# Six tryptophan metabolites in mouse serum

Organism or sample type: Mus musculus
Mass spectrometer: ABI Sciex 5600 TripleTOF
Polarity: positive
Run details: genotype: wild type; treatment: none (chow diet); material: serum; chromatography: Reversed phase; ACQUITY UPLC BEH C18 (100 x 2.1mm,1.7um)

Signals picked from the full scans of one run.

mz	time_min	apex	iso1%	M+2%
504.302	15.84	4.1e3	-	-
809.034	15.84	3.1e3	-	-
627.467	15.89	2.5e4	25	-
290.647	15.89	1.2e4	31	-
531.010	15.89	1.1e4	-	-
592.656	15.89	8.2e3	-	-
543.342	15.89	7.8e3	59	-
291.646	15.89	5.6e3	37	-
550.828	15.89	5.1e3	-	-
289.648	15.89	3.9e3	-	-
311.161	15.93	6.8e3	43	-
281.661	15.93	6.0e3	-	-
312.159	15.93	4.6e3	37	-
310.159	15.93	3.0e3	-	-
496.335	15.97	5.8e3	45	13
533.276	16.02	1.8e4	-	-
570.279	16.02	5.6e3	45	-
283.261	16.02	3.5e3	-	-
303.230	16.10	4.1e4	19	-
550.382	16.15	2.1e5	27	4
572.365	16.15	1.6e4	31	7
508.335	16.15	6.6e3	-	-
303.655	16.15	4.8e3	-	-
352.319	16.19	2.2e4	27	-
374.301	16.19	2.0e4	27	-
397.376	16.19	3.6e3	-	-
546.278	16.23	3.8e3	38	15
355.282	16.27	9.4e3	26	-
337.271	16.27	4.1e3	-	-
279.230	16.36	4.9e4	20	-
466.325	16.36	1.9e4	23	-
552.398	16.36	6.5e3	31	-
379.282	16.36	5.4e3	-	-
335.149	16.36	5.2e3	-	-
508.372	16.36	3.4e3	38	-
283.262	16.45	1.1e4	-	-
374.301	16.45	5.3e3	-	-
352.318	16.45	4.5e3	-	-
510.388	16.49	3.3e4	25	-
650.434	16.58	1.8e4	38	8
538.383	16.58	1.7e4	33	7
355.282	16.62	9.2e4	21	-
377.264	16.62	4.1e4	24	4
337.272	16.62	2.4e4	33	-
263.235	16.62	2.3e4	16	-
383.242	16.62	1.0e4	-	-
245.225	16.62	4.5e3	-	-
576.399	16.66	4.5e3	23	-
367.187	16.75	1.1e4	23	42
680.480	16.88	3.1e3	-	-
352.319	16.88	3.0e3	-	-
336.324	16.92	5.5e3	24	-
538.383	16.97	1.7e5	26	5
560.364	16.97	1.1e4	35	6
622.403	16.97	4.3e3	33	-
487.357	16.97	3.3e3	32	-
443.331	17.01	8.9e3	23	-
399.305	17.01	5.8e3	-	-
256.262	17.09	6.6e3	-	-
374.300	17.14	3.9e3	-	-
329.246	17.18	2.0e5	24	3
385.166	17.18	1.3e4	22	35
311.235	17.18	1.0e4	-	-
373.210	17.18	3.3e3	21	-
305.245	17.18	3.1e3	-	-
707.163	17.22	8.9e3	58	45
702.208	17.22	8.2e3	50	39
787.599	17.22	3.5e3	-	-
761.584	17.22	3.2e3	58	-
717.556	17.22	3.1e3	-	-
255.231	17.31	1.5e4	18	-
352.176	17.31	4.7e3	26	41
580.429	17.40	2.1e4	30	8
576.328	17.57	7.1e3	41	10
286.227	17.57	5.4e3	-	-
553.251	17.57	3.4e3	33	-
531.270	17.57	3.2e3	33	-
269.225	17.61	1.0e4	24	-
305.245	17.70	1.2e5	-	-
306.249	17.70	8.2e4	4	-
361.165	17.70	1.0e4	26	39
287.235	17.70	9.6e3	-	-
282.277	17.70	2.9e3	-	-
552.398	17.83	5.9e3	35	-
376.316	17.87	1.0e4	23	-
354.334	17.87	7.4e3	-	-
790.517	17.92	5.9e3	-	-
606.444	18.00	8.0e3	35	10
637.300	18.04	7.1e3	32	-
659.281	18.09	7.4e3	34	-
281.246	18.13	8.1e4	21	3
263.235	18.13	4.2e4	23	-
337.165	18.13	2.9e4	22	41
245.225	18.13	6.4e3	21	-
761.583	18.13	4.7e3	62	19
787.598	18.13	4.5e3	55	30
717.557	18.13	3.4e3	61	-
614.392	18.13	3.4e3	62	-
335.164	18.13	3.0e3	25	-
331.261	18.17	2.8e4	20	-
394.326	18.17	7.7e3	30	-
313.271	18.17	6.2e3	24	-
387.180	18.17	3.6e3	-	-
745.588	18.17	3.4e3	47	28
357.297	18.26	6.2e3	-	-
339.287	18.26	3.8e3	18	-
457.347	18.39	3.5e3	29	-
816.531	18.39	2.9e3	40	15
552.398	18.48	8.1e4	27	5
574.380	18.48	6.1e3	39	-
357.298	18.86	5.7e4	22	3
339.287	18.86	1.8e4	26	4
265.251	18.86	5.7e3	19	-
385.257	18.86	3.3e3	47	-
379.279	18.91	1.1e4	24	-
578.413	18.91	9.6e3	35	6
408.306	19.08	4.8e4	22	3
431.381	19.08	7.5e3	27	7
226.179	19.08	6.5e3	15	-
228.194	19.08	5.8e3	15	-
